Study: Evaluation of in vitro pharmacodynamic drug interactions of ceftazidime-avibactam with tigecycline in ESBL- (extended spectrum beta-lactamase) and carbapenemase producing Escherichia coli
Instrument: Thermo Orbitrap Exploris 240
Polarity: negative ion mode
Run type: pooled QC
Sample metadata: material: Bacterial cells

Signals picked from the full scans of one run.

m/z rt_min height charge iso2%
136.8634 3.65 1.7e5 - -
61.0181 3.68 2.2e6 - -
200.0025 3.68 7.5e4 - -
141.0171 3.70 1.3e6 - -
106.0412 3.70 7.8e5 - -
214.0220 3.71 4.5e5 - -
147.0664 3.72 1.1e5 - -
151.0224 3.72 1.1e5 - -
169.0620 3.74 7.2e4 - -
241.1195 3.76 1.4e6 1 -
304.1152 3.76 1.8e5 1 -
179.0352 3.76 1.0e5 - -
171.0678 3.78 1.1e5 - -
186.0787 3.78 7.3e4 - -
106.0412 3.80 3.4e5 - -
65.0146 3.81 3.6e5 - -
152.0233 3.81 2.2e5 1 -
208.9849 3.83 7.3e4 - -
73.0295 3.84 1.0e6 - -
236.0039 3.84 2.8e5 - -
341.0158 3.84 2.2e5 1 -
364.9818 3.84 7.0e4 - -
325.0418 3.85 5.7e5 1 -
250.9515 3.85 1.7e5 - -
248.9247 3.85 1.1e5 - -
348.1603 3.85 1.0e5 - -
196.0114 3.86 9.5e4 - -
61.0181 3.87 2.2e6 - -
108.0205 3.87 2.2e5 - -
250.9225 3.87 8.2e4 - -
151.0231 3.90 7.0e4 - -
73.0296 3.91 1.0e6 - -
186.1137 3.92 1.3e5 - -
132.8680 3.93 5.5e5 - -
136.8634 3.93 1.5e5 - -
156.9910 3.96 3.3e5 - -
326.2088 3.97 8.5e4 1 -
158.9393 3.97 8.3e4 - -
117.0559 3.98 1.1e5 - -
61.0181 3.99 2.1e6 - -
157.1236 4.00 1.9e5 - -
61.0182 4.02 2.0e6 - -
73.0296 4.02 9.9e5 - -
106.0412 4.03 1.2e6 1 -
65.0146 4.03 3.6e5 - -
137.1047 4.03 2.5e5 - -
107.0364 4.03 7.9e4 - -
124.0518 4.03 7.0e4 - -
136.8634 4.04 1.5e5 - -
316.1880 4.05 1.2e5 1 -
329.1528 4.06 9.0e4 - -
87.0088 4.08 7.8e5 - -
194.9060 4.08 2.0e5 - -
146.9661 4.10 7.8e5 - -
227.1039 4.10 1.1e5 1 -
87.0088 4.11 8.2e5 - -
137.1047 4.13 3.4e5 - -
87.0088 4.15 7.7e5 1 -
136.8634 4.15 1.3e5 - -
73.0296 4.16 8.7e5 - -
171.0679 4.16 1.3e5 - -
87.0452 4.19 7.1e4 - -
136.8634 4.20 1.2e5 - -
61.0182 4.21 2.0e6 - -
73.0296 4.21 7.9e5 - -
283.0686 4.21 2.6e5 - -
136.8633 4.25 1.2e5 - -
132.8680 4.26 5.3e5 - -
61.0182 4.29 2.0e6 - -
106.0412 4.34 5.9e5 - -
156.9910 4.34 3.3e5 - -
349.0771 4.35 1.1e5 - -
136.8633 4.36 1.5e5 - -
303.0503 4.36 7.7e4 1 -
330.0695 4.37 2.1e5 1 -
61.0181 4.38 2.1e6 - -
136.8634 4.41 1.6e5 - -
169.0887 4.41 1.1e5 - -
61.0181 4.42 2.1e6 - -
132.8680 4.47 6.5e5 - -
261.1246 4.49 3.6e5 - -
61.0182 4.50 2.0e6 - -
241.1196 4.55 1.4e5 1 9
65.0146 4.56 4.0e5 - -
180.9237 4.56 1.6e5 - -
259.0759 4.57 1.3e5 1 -
61.0182 4.59 2.1e6 - -
170.8334 4.59 3.3e5 - -
136.8633 4.61 1.8e5 - -
156.9909 4.63 3.5e5 - -
130.0875 4.64 4.9e5 - -
170.8334 4.64 3.9e5 1 -
73.0295 4.64 3.9e5 - -
169.0887 4.64 1.5e5 - -
61.0181 4.66 2.0e6 - -
146.9661 4.69 1.2e6 - -
61.0182 4.70 2.1e6 - -
61.9891 4.70 1.0e5 - -
130.0875 4.71 5.7e5 - -
164.0719 4.72 5.6e5 - -
172.8302 4.72 1.9e5 1 42
146.9661 4.73 1.4e6 - -
223.7986 4.73 1.3e5 - -
195.8553 4.73 1.3e5 - -
61.0181 4.74 2.1e6 - -
132.8680 4.77 7.5e5 - -
136.8633 4.77 1.9e5 - -
134.8651 4.78 4.3e5 - -
115.0402 4.79 2.4e5 - -
146.9661 4.81 2.0e6 - -
132.8680 4.81 7.8e5 - -
130.0875 4.81 6.6e5 - -
141.0171 4.82 1.6e6 - -
73.0295 4.82 8.4e5 - -
61.0181 4.84 2.2e6 - -
106.0412 4.84 1.4e5 - -
150.0423 4.87 1.4e6 1 -
343.1235 4.88 1.5e5 - -
170.0856 4.88 1.0e5 - -
359.0976 4.88 7.8e4 - -
141.0170 4.89 1.5e6 - -
170.0866 4.90 2.7e5 - -
170.1211 4.90 1.5e5 - -
222.0443 4.90 9.6e4 - -
241.1195 4.90 8.1e4 - -
103.0402 4.91 1.2e5 - -
61.0181 4.92 2.3e6 - -
171.1028 4.92 7.3e4 - -
170.0995 4.92 7.2e4 - -
255.0695 4.93 4.5e5 - -
134.8651 4.93 4.2e5 - -
136.8633 4.93 2.3e5 - -
556.2538 4.93 7.3e4 - -
344.0575 4.94 1.1e5 - -
355.1880 4.94 1.0e5 - -
251.1137 4.94 8.3e4 - -
141.0171 4.95 1.4e6 - -
132.8680 4.95 8.0e5 - -
268.0689 4.95 2.7e5 1 11
423.1819 4.95 8.4e4 - -
169.0887 4.96 1.8e6 - -
171.0891 4.96 2.0e5 - -
376.1534 4.96 1.8e5 - -
357.1532 4.96 1.1e5 - -
271.0435 4.96 1.0e5 - -
133.9919 4.96 9.5e4 - -
231.1351 4.96 8.0e4 - -
153.0654 4.97 1.5e6 1 -
312.1036 4.97 1.5e5 - -
228.0506 4.97 1.3e5 - -
328.0813 4.97 9.8e4 - -
346.0543 4.97 7.7e4 - -
281.2487 4.98 9.0e5 - -
252.0950 4.98 6.7e5 1 -
363.1734 4.98 5.5e5 1 -
379.1474 4.98 3.3e5 1 12
267.2331 4.98 2.4e5 - -
172.0961 4.98 1.9e5 - -
170.0627 4.98 1.8e5 - -
141.0171 4.99 1.5e6 - -
73.0296 4.99 7.6e5 - -
227.1039 4.99 6.5e5 1 -
65.0146 4.99 3.4e5 - -
305.9558 4.99 1.9e5 1 54
445.1765 4.99 8.7e4 - -
461.1503 4.99 7.7e4 - -
171.0979 4.99 7.6e4 - -
61.0183 5.00 2.1e6 - -
170.1224 5.00 2.2e5 - -
303.9588 5.00 1.8e5 - -
106.0412 5.00 1.1e5 - -
290.0995 5.02 2.3e5 - -
136.8634 5.03 1.6e5 - -
61.0181 5.04 2.2e6 - -
153.0655 5.05 8.1e5 - -
170.0945 5.06 5.1e5 - -
141.0171 5.07 1.5e6 - -
61.0181 5.09 2.2e6 - -
132.8680 5.10 5.6e5 - -
170.8334 5.11 7.2e5 - -
330.1859 5.11 1.4e5 - -
346.1600 5.11 8.0e4 - -
243.0624 5.13 3.4e5 1 -
132.8680 5.15 5.7e5 - -
73.0296 5.17 7.8e5 - -
138.9877 5.18 8.2e4 - -
106.0412 5.19 3.2e5 - -
132.8680 5.21 5.9e5 - -
343.1661 5.21 2.0e5 - -
290.1813 5.21 1.6e5 - -
313.1725 5.21 1.6e5 - -
295.0939 5.21 1.4e5 - -
357.2074 5.21 8.9e4 1 -
233.0926 5.21 8.4e4 - -
170.0953 5.22 9.4e4 - -
106.0412 5.23 2.8e5 - -
221.8007 5.23 1.6e5 - -
316.0789 5.23 9.0e4 - -
61.0182 5.24 2.1e6 - -
136.1013 5.24 9.2e5 - -
219.1077 5.24 7.9e5 - -
235.0817 5.24 3.0e5 - -
297.1984 5.24 2.6e5 - -
279.1163 5.24 2.0e5 - -
212.0906 5.24 1.9e5 1 -
225.7960 5.24 1.0e5 - -
228.0646 5.24 8.8e4 - -
306.1553 5.24 8.3e4 - -
195.0633 5.25 7.7e4 - -
170.8334 5.26 1.3e6 - -
223.7985 5.26 1.8e5 - -
61.0182 5.27 2.2e6 - -
176.8263 5.27 9.3e4 - -
137.1066 5.29 3.1e5 - -
179.0383 5.29 1.2e5 - -
164.0580 5.29 1.2e5 - -
156.9910 5.33 4.2e5 - -
141.0171 5.35 1.6e6 - -
176.8263 5.36 8.6e4 - -
61.0181 5.37 2.1e6 - -
132.8680 5.38 5.3e5 - -
170.8334 5.40 1.6e6 - -
197.8524 5.40 1.1e6 - -
168.8364 5.40 9.9e5 - -
61.0183 5.42 2.0e6 - -
73.0296 5.42 6.5e5 - -
156.9910 5.43 4.6e5 - -
61.0181 5.44 2.1e6 - -
170.8334 5.45 1.5e6 - -
242.0785 5.45 7.9e4 1 -
141.0171 5.47 1.8e6 - -
156.9911 5.48 4.6e5 - -
171.8345 5.48 9.3e4 - -
244.8974 5.48 7.3e4 - -
274.0934 5.49 6.5e5 1 -
337.0893 5.49 5.4e5 1 -
60.0176 5.49 8.7e4 - -
61.0182 5.50 2.1e6 - -
227.1403 5.52 4.3e5 - -
211.9468 5.52 9.5e4 - -
173.8314 5.52 9.0e4 - -
195.8554 5.53 1.1e6 - -
156.9911 5.53 4.2e5 - -
199.8493 5.53 3.1e5 - -
201.8484 5.53 2.3e5 - -
224.8713 5.53 7.4e4 - -
61.0181 5.54 2.0e6 - -
156.9911 5.56 5.2e5 - -
168.8365 5.57 1.1e6 - -
209.9492 5.58 5.7e5 1 -
132.8680 5.58 5.6e5 - -
176.8267 5.58 9.0e4 - -
222.8744 5.58 8.4e4 - -
61.0181 5.60 2.1e6 - -
170.8334 5.61 1.7e6 - -
172.8304 5.61 7.7e5 - -
174.8273 5.61 1.4e5 - -
61.0182 5.62 2.1e6 - -
197.8524 5.62 1.4e6 1 -
111.0201 5.62 2.6e5 - -
174.8292 5.63 3.4e5 - -
172.8322 5.63 2.1e5 - -
155.0100 5.63 1.9e5 - -
136.1076 5.63 1.3e5 - -
176.8263 5.63 1.1e5 - -
239.9876 5.63 8.0e4 - -
137.1014 5.64 1.4e5 - -
179.0383 5.65 1.1e5 - -
73.0296 5.66 5.4e5 - -
270.9716 5.66 1.0e5 - -
199.8513 5.67 2.3e5 - -
272.9685 5.67 1.2e5 - -
392.1558 5.67 7.4e4 - -
235.9538 5.67 7.1e4 - -
61.0181 5.68 2.1e6 - -
136.1013 5.68 8.6e5 - -
279.1163 5.68 2.5e5 1 15
343.1661 5.68 1.3e5 - -
219.1077 5.69 7.6e5 - -
235.0817 5.69 3.1e5 - -
297.1984 5.69 2.0e5 - -
131.0909 5.69 2.0e5 1 -
295.0938 5.69 1.7e5 - -
136.1077 5.69 1.4e5 1 28
207.0876 5.69 1.3e5 1 -
313.1724 5.69 1.2e5 - -
136.8634 5.70 1.5e5 - -
357.2074 5.70 9.9e4 - -
89.0245 5.71 3.4e5 - -
111.0201 5.71 2.5e5 - -
162.9401 5.71 8.7e4 - -
61.0183 5.72 2.0e6 - -
222.0823 5.72 2.3e5 - -
61.0181 5.74 2.1e6 - -
141.0171 5.76 1.8e6 - -
136.1013 5.76 4.8e5 - -
61.0181 5.79 2.0e6 - -
132.8680 5.79 5.7e5 - -
89.0245 5.80 3.0e5 - -
141.0171 5.82 1.9e6 - -
136.8634 5.82 1.5e5 - -
133.9919 5.82 7.8e4 - -
296.0737 5.83 7.9e5 1 -
156.9910 5.83 5.4e5 - -
154.0578 5.83 4.2e5 - -
269.0547 5.83 3.1e5 1 37
134.8651 5.83 3.1e5 - -
132.8680 5.84 6.1e5 - -
180.9238 5.84 2.0e5 - -
61.0181 5.85 2.0e6 - -
236.9714 5.85 7.2e4 - -
73.0296 5.86 4.9e5 - -
235.9738 5.87 3.1e5 - -
203.0233 5.87 2.2e5 - -
234.9760 5.87 1.8e5 - -
143.0464 5.87 1.3e5 - -
182.9217 5.87 9.2e4 - -
179.0383 5.87 8.4e4 - -
61.0182 5.88 2.0e6 - -
233.0781 5.88 3.3e5 1 -
136.8634 5.88 1.7e5 - -
283.0287 5.88 7.9e4 - -
61.0182 5.90 2.0e6 - -
240.9698 5.91 1.9e5 - -
201.0257 5.92 1.6e6 - -
242.9666 5.92 1.1e5 - -
217.0032 5.93 1.2e6 - -
134.8663 5.94 1.9e5 - -
244.9654 5.95 8.0e4 - -
227.1039 5.95 7.4e4 - -
156.9910 5.96 5.7e5 - -
73.0296 5.96 4.9e5 - -
147.0664 5.97 7.6e4 - -
176.0930 5.98 1.9e6 1 -
202.0265 5.99 1.9e5 1 10
61.0182 6.00 2.0e6 - -
102.0562 6.00 1.9e5 - -
98.0248 6.00 7.3e4 - -
141.0171 6.02 1.8e6 - -
132.8680 6.02 5.6e5 - -
156.9910 6.02 5.5e5 - -
213.1247 6.02 1.4e5 1 -
360.1193 6.02 1.1e5 - -
187.1090 6.03 3.1e5 1 -
217.1195 6.03 2.3e5 1 -
133.0508 6.05 1.3e5 1 -
154.0578 6.06 1.9e6 - -
141.0170 6.06 1.9e6 - -
61.0182 6.07 2.0e6 - -
202.0292 6.07 1.1e5 - -
73.0295 6.10 4.9e5 - -
80.9169 6.10 4.7e5 - -
146.9661 6.11 2.3e6 - -
78.9189 6.12 5.4e5 - -
73.0295 6.13 5.0e5 - -
220.7670 6.13 2.0e5 - -
165.8946 6.13 1.2e5 - -
169.8498 6.13 1.1e5 - -
141.0171 6.14 1.9e6 - -
214.7833 6.14 1.9e6 1 86
168.8364 6.14 1.0e6 - -
212.7859 6.14 9.8e5 - -
260.7305 6.14 7.0e5 1 59
258.7330 6.14 6.7e5 - -
156.9910 6.14 5.5e5 - -
222.7649 6.14 5.1e5 - -
218.7783 6.14 4.7e5 1 40
224.7630 6.14 3.8e5 - -
239.8049 6.14 2.5e5 - -
256.7354 6.14 2.4e5 - -
180.8131 6.14 2.2e5 - -
264.7264 6.14 1.4e5 - -
163.8967 6.14 1.2e5 - -
167.8517 6.14 1.1e5 - -
304.6805 6.14 1.1e5 - -
226.7611 6.14 9.2e4 - -
302.6826 6.14 7.6e4 - -
306.6783 6.14 7.1e4 - -
178.8155 6.15 7.3e5 - -
176.8175 6.15 5.0e5 - -
78.9189 6.15 4.6e5 - -
241.8024 6.15 3.3e5 1 75
333.8717 6.15 1.4e5 - -
335.8693 6.15 1.3e5 1 48
245.7984 6.15 1.1e5 - -
331.8742 6.15 9.5e4 - -
170.8334 6.16 2.2e6 - -
218.0066 6.17 8.4e4 - -
80.9169 6.18 2.9e5 - -
282.0845 6.21 1.1e6 1 -
345.0805 6.21 1.4e5 - -
168.8364 6.22 1.9e6 - -
132.8680 6.22 6.1e5 - -
356.1721 6.22 1.9e5 1 -
296.0693 6.23 1.5e5 - -
61.0181 6.24 2.1e6 - -
89.0245 6.24 2.0e6 - -
291.0989 6.24 7.2e4 - -
287.9246 6.25 6.0e5 - -
239.0354 6.25 4.0e5 - -
